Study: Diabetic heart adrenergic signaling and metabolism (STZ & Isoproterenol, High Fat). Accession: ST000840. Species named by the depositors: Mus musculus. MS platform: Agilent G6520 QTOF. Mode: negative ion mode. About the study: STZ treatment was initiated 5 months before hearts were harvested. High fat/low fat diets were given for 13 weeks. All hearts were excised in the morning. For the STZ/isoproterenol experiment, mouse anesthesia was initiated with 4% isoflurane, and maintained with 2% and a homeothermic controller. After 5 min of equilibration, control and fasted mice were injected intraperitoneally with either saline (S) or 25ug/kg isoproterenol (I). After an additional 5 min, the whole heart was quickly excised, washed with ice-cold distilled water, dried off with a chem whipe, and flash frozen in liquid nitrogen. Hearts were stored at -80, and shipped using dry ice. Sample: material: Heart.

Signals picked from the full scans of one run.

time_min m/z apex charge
0.49 289.060 2.0e3 -
0.72 289.061 2.1e3 1
1.00 285.100 2.3e3 -
1.10 233.002 1.8e3 -
1.30 233.003 1.8e3 -
1.61 607.374 1.7e3 -
1.63 122.970 4.8e3 -
1.63 474.241 2.2e3 -
1.63 473.268 2.2e3 -
1.63 432.258 1.9e3 -
1.63 545.284 1.9e3 -
1.63 557.291 1.7e3 1
1.63 458.220 1.7e3 -
1.63 663.356 1.6e3 -
1.65 502.253 3.3e3 -
1.65 531.285 2.3e3 -
1.65 516.273 2.3e3 -
1.65 661.370 2.0e3 -
1.65 174.061 2.0e3 -
1.65 460.238 1.9e3 -
1.65 505.266 1.7e3 -
1.65 673.360 1.7e3 1
1.65 665.339 1.6e3 1
1.65 475.279 1.6e3 -
1.65 374.147 1.6e3 -
1.66 388.136 4.2e3 -
1.66 515.283 3.3e3 -
1.66 517.277 2.8e3 -
1.66 339.037 2.8e3 -
1.66 331.107 2.7e3 -
1.66 501.264 2.7e3 -
1.66 486.252 2.7e3 -
1.66 472.251 2.5e3 -
1.66 116.968 2.5e3 -
1.66 447.272 2.5e3 -
1.66 317.098 2.3e3 -
1.66 390.132 2.3e3 -
1.66 176.986 1.8e3 -
1.66 233.046 1.8e3 -
1.66 463.271 1.7e3 -
1.66 581.367 1.6e3 -
1.66 697.352 1.6e3 1
1.68 274.055 5.4e3 -
1.68 347.096 3.4e3 -
1.68 529.286 2.7e3 -
1.68 488.261 2.3e3 -
1.68 402.145 2.2e3 -
1.68 389.130 2.0e3 -
1.68 415.181 1.9e3 -
1.68 180.930 1.8e3 -
1.68 288.070 1.8e3 -
1.68 444.239 1.7e3 -
1.68 360.145 1.6e3 -
1.70 247.044 8.1e3 1
1.70 345.093 7.5e3 -
1.70 141.019 7.3e3 1
1.70 325.025 5.9e3 1
1.70 470.258 3.5e3 -
1.70 188.941 3.3e3 -
1.70 503.274 3.2e3 1
1.70 431.185 2.5e3 -
1.70 276.053 2.4e3 -
1.70 329.096 2.1e3 -
1.71 513.293 2.1e3 -
1.75 491.267 1.8e3 -
1.76 461.275 3.1e3 -
1.76 416.269 1.9e3 -
1.76 966.001 1.7e3 -
1.78 488.278 1.8e3 -
1.80 208.936 2.8e3 -
1.80 513.285 2.1e3 -
1.81 232.926 5.3e3 -
1.81 447.265 2.2e3 -
1.81 581.359 1.8e3 -
1.83 160.843 2.5e3 -
1.83 194.907 2.0e3 -
1.83 162.840 1.9e3 -
1.85 489.276 3.6e3 -
1.85 407.281 2.5e3 -
1.85 635.352 1.9e3 -
1.85 286.911 1.8e3 -
1.86 197.809 5.3e3 -
1.86 487.282 5.3e3 -
1.86 199.806 2.4e3 -
1.88 433.296 5.0e3 -
1.88 195.812 3.9e3 -
1.91 543.238 2.0e3 -
1.95 390.293 3.0e3 -
1.95 113.061 1.7e3 -
1.95 436.282 1.6e3 -
1.96 585.333 3.2e3 -
1.96 635.342 1.6e3 -
1.98 243.180 1.0e4 1
1.98 368.315 2.0e3 1
2.00 996.011 1.2e4 -
2.00 581.958 1.7e3 -
2.01 157.124 4.5e4 1
2.01 255.234 3.3e4 1
2.01 389.294 1.2e4 -
2.01 428.340 2.4e3 -
